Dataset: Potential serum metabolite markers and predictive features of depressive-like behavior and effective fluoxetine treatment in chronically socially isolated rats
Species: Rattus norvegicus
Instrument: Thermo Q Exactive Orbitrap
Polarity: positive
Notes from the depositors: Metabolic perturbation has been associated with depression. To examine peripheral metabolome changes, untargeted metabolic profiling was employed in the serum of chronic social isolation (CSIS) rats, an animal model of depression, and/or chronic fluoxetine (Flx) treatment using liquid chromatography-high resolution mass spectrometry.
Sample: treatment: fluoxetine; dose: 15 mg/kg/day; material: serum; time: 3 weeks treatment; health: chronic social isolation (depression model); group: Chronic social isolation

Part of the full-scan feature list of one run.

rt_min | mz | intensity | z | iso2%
27.75 | 60.045 | 8.0e5 | - | -
27.75 | 84.057 | 6.9e5 | - | -
27.75 | 132.102 | 6.4e5 | - | -
27.75 | 88.039 | 5.2e5 | 1 | -
27.75 | 102.091 | 2.4e5 | 1 | -
27.75 | 388.253 | 1.8e4 | - | -
27.81 | 67.042 | 2.3e5 | - | -
27.81 | 83.050 | 7.3e4 | - | -
27.81 | 228.007 | 2.9e4 | - | -
27.86 | 83.038 | 2.2e4 | - | -
27.92 | 72.081 | 1.4e5 | - | -
28.03 | 135.079 | 1.5e4 | - | -
28.09 | 240.105 | 2.1e4 | - | -
28.15 | 61.040 | 8.0e5 | - | -
28.15 | 130.533 | 4.0e4 | - | -
28.15 | 80.033 | 2.1e4 | - | -
28.15 | 142.086 | 1.8e4 | - | -
28.15 | 680.478 | 1.6e4 | - | -
28.20 | 121.039 | 1.6e4 | - | -
28.26 | 132.055 | 6.7e4 | - | -
28.26 | 111.020 | 3.0e4 | - | -
28.26 | 822.750 | 2.1e4 | - | -
28.32 | 132.102 | 6.5e5 | - | -
28.32 | 130.086 | 3.8e5 | - | -
28.32 | 83.068 | 1.7e5 | - | -
28.32 | 83.080 | 6.8e4 | - | -
28.37 | 83.052 | 1.4e5 | - | -
28.37 | 83.045 | 3.0e4 | - | -
28.43 | 85.060 | 4.7e4 | - | -
28.48 | 61.040 | 7.8e5 | - | -
28.48 | 131.533 | 3.5e4 | - | -
28.48 | 187.126 | 1.6e4 | - | -
28.54 | 105.045 | 1.9e4 | - | -
28.60 | 83.068 | 1.1e5 | - | -
28.60 | 83.040 | 1.0e5 | - | -
28.60 | 83.080 | 7.6e4 | - | -
28.60 | 83.072 | 5.6e4 | - | -
28.60 | 83.050 | 5.0e4 | - | -
28.60 | 199.975 | 3.5e4 | - | -
28.60 | 109.022 | 2.8e4 | - | -
28.60 | 230.211 | 2.0e4 | - | -
28.60 | 130.050 | 1.7e4 | - | -
28.60 | 145.049 | 1.7e4 | - | -
28.60 | 183.985 | 1.6e4 | - | -
28.60 | 68.045 | 1.5e4 | - | -
28.65 | 144.982 | 1.2e6 | - | -
28.65 | 118.086 | 9.5e5 | - | -
28.65 | 84.081 | 9.2e5 | - | -
28.65 | 88.039 | 6.1e5 | - | -
28.65 | 130.086 | 4.4e5 | - | -
28.65 | 110.020 | 4.1e5 | - | -
28.65 | 82.048 | 2.9e5 | - | -
28.65 | 102.066 | 1.9e5 | - | -
28.65 | 79.042 | 7.3e4 | - | -
28.65 | 758.567 | 4.8e4 | 1 | -
28.65 | 93.045 | 4.4e4 | - | -
28.65 | 810.597 | 3.4e4 | - | -
28.65 | 782.565 | 2.2e4 | - | -
28.65 | 388.253 | 2.2e4 | - | -
28.65 | 205.017 | 2.2e4 | - | -
28.65 | 195.087 | 2.0e4 | - | -
28.65 | 137.101 | 1.6e4 | - | -
28.71 | 172.956 | 8.6e4 | - | -
28.71 | 215.979 | 3.8e4 | - | -
28.71 | 241.001 | 3.4e4 | - | -
28.71 | 87.100 | 2.3e4 | - | -
28.77 | 84.057 | 1.0e6 | - | -
28.77 | 101.071 | 1.9e5 | - | -
28.77 | 213.983 | 1.4e5 | - | -
28.77 | 174.953 | 2.9e4 | - | -
28.77 | 122.060 | 2.0e4 | - | -
28.77 | 447.345 | 1.6e4 | - | -
28.77 | 217.979 | 1.5e4 | - | -
28.82 | 61.040 | 8.9e5 | - | -
28.82 | 83.058 | 8.1e5 | - | -
28.82 | 391.339 | 4.2e4 | - | -
28.82 | 356.352 | 3.7e4 | - | -
28.82 | 786.597 | 2.8e4 | - | -
28.82 | 111.092 | 2.1e4 | - | -
28.82 | 113.071 | 2.0e4 | - | -
28.88 | 89.507 | 4.1e4 | - | -
28.88 | 133.063 | 3.5e4 | - | -
28.88 | 109.521 | 2.8e4 | - | -
28.88 | 186.930 | 2.0e4 | - | -
28.88 | 344.227 | 1.8e4 | - | -
28.88 | 122.079 | 1.7e4 | - | -
28.94 | 100.079 | 3.7e4 | - | -
28.94 | 191.962 | 1.9e4 | - | -
28.99 | 84.057 | 9.1e5 | - | -
28.99 | 130.065 | 2.0e4 | - | -
28.99 | 382.331 | 1.6e4 | - | -
28.99 | 215.984 | 1.6e4 | - | -
28.99 | 80.033 | 1.5e4 | - | -
29.05 | 132.102 | 5.9e5 | - | -
29.05 | 342.336 | 5.8e5 | 1 | -
29.05 | 370.367 | 3.8e5 | 1 | -
29.05 | 366.336 | 3.6e5 | 1 | -
29.05 | 390.336 | 1.8e5 | - | -
29.05 | 368.352 | 1.4e5 | 1 | -
29.05 | 83.052 | 1.3e5 | - | -
29.05 | 110.522 | 4.0e4 | - | -
29.05 | 230.915 | 2.6e4 | - | -
29.05 | 232.912 | 2.0e4 | - | -
29.05 | 282.278 | 2.0e4 | - | -
29.05 | 140.011 | 1.7e4 | - | -
29.05 | 62.043 | 1.6e4 | - | -
29.16 | 83.041 | 8.0e4 | - | -
29.16 | 83.081 | 6.7e4 | - | -
29.16 | 144.985 | 1.7e4 | - | -
29.22 | 61.040 | 8.3e5 | - | -
29.22 | 118.086 | 6.8e5 | - | -
29.22 | 83.010 | 2.0e4 | - | -
29.22 | 232.988 | 1.6e4 | - | -
29.28 | 67.042 | 1.8e5 | - | -
29.34 | 184.933 | 3.3e4 | - | -
29.45 | 104.107 | 9.5e5 | - | -
29.45 | 83.046 | 3.1e4 | - | -
29.45 | 83.046 | 2.6e4 | - | -
29.45 | 103.095 | 1.6e4 | - | -
29.45 | 90.977 | 1.6e4 | - | -
29.51 | 83.053 | 1.2e5 | - | -
29.51 | 83.068 | 9.7e4 | - | -
29.51 | 83.040 | 5.6e4 | - | -
29.51 | 83.070 | 4.7e4 | - | -
29.51 | 83.081 | 4.3e4 | - | -
29.51 | 83.080 | 3.0e4 | - | -
29.51 | 138.055 | 1.5e4 | - | -
29.62 | 132.102 | 5.5e5 | - | -
29.62 | 90.055 | 4.0e5 | - | -
29.68 | 94.065 | 3.6e4 | - | -
29.68 | 124.089 | 3.1e4 | - | -
29.74 | 61.040 | 5.6e5 | - | -
29.80 | 87.100 | 2.5e4 | - | -
29.80 | 85.084 | 1.8e4 | - | -
29.85 | 132.102 | 6.0e5 | - | -
29.85 | 84.057 | 5.1e5 | - | -
29.85 | 72.081 | 1.3e5 | 1 | -
29.85 | 123.971 | 1.8e4 | - | -
29.91 | 108.068 | 3.6e5 | - | -
29.91 | 110.522 | 1.7e4 | - | -
29.97 | 60.045 | 5.8e5 | - | -
29.97 | 83.067 | 5.7e4 | - | -
30.03 | 144.982 | 1.2e6 | - | -
30.03 | 84.057 | 4.5e5 | - | -
30.26 | 133.063 | 2.2e4 | - | -
30.26 | 124.089 | 2.0e4 | - | -
30.32 | 132.102 | 5.6e5 | - | -
30.32 | 108.068 | 3.7e5 | - | -
30.32 | 82.048 | 2.9e5 | 1 | -
30.56 | 88.039 | 6.8e5 | - | -
30.56 | 61.040 | 3.6e5 | - | -
30.56 | 129.138 | 2.5e4 | - | -
30.67 | 369.354 | 2.8e4 | - | -
30.67 | 146.117 | 1.7e4 | - | -
30.67 | 124.089 | 1.7e4 | - | -
30.73 | 144.982 | 1.3e6 | - | -
30.73 | 118.086 | 6.4e5 | - | -
30.73 | 146.980 | 6.0e5 | - | -
30.73 | 132.102 | 5.3e5 | - | -
30.73 | 130.086 | 4.3e5 | - | -
30.73 | 108.068 | 3.9e5 | - | -
30.73 | 74.096 | 3.9e5 | - | -
30.73 | 90.055 | 3.8e5 | - | -
30.73 | 67.042 | 1.4e5 | - | -
30.73 | 72.081 | 1.1e5 | - | -
30.73 | 118.122 | 9.9e4 | - | -
30.73 | 83.069 | 6.1e4 | - | -
30.79 | 83.068 | 1.2e5 | - | -
30.79 | 83.052 | 1.1e5 | - | -
30.91 | 82.048 | 2.4e5 | - | -
30.91 | 84.066 | 5.6e4 | - | -
30.91 | 81.047 | 4.4e4 | - | -
30.97 | 71.060 | 1.5e4 | - | -
31.09 | 104.107 | 9.6e5 | - | -
31.09 | 130.086 | 3.8e5 | - | -
31.09 | 61.040 | 3.0e5 | - | -
31.21 | 81.042 | 4.3e4 | - | -
31.21 | 83.041 | 3.6e4 | - | -
31.27 | 88.039 | 6.7e5 | - | -
31.27 | 118.086 | 5.9e5 | - | -
31.27 | 146.980 | 5.9e5 | - | -
31.27 | 132.102 | 4.9e5 | - | -
31.27 | 74.096 | 3.7e5 | - | -
31.27 | 95.057 | 2.1e4 | - | -
31.27 | 124.089 | 1.6e4 | - | -
31.33 | 83.068 | 4.9e4 | - | -
31.51 | 132.102 | 4.9e5 | - | -
31.51 | 83.044 | 1.8e4 | - | -
31.56 | 84.057 | 4.2e5 | - | -
31.62 | 64.016 | 2.0e5 | - | -
31.80 | 104.107 | 3.9e5 | - | -
31.86 | 72.081 | 8.9e4 | - | -
31.92 | 130.086 | 3.5e5 | - | -
31.92 | 64.016 | 1.9e5 | - | -
31.98 | 83.068 | 6.1e4 | - | -
32.10 | 90.055 | 3.8e5 | - | -
32.16 | 104.107 | 4.6e5 | - | -
32.40 | 104.107 | 8.3e5 | - | -
32.40 | 64.016 | 2.1e5 | - | -
32.40 | 100.079 | 1.7e4 | - | -
32.51 | 83.052 | 6.9e4 | - | -
32.51 | 83.082 | 3.2e4 | - | -
32.57 | 74.096 | 3.2e5 | - | -
32.57 | 61.040 | 2.7e5 | - | -
32.63 | 88.039 | 6.4e5 | - | -
32.63 | 130.086 | 4.0e5 | - | -
32.63 | 82.048 | 2.4e5 | - | -
32.63 | 105.110 | 4.2e4 | - | -
32.63 | 95.063 | 1.9e4 | - | -
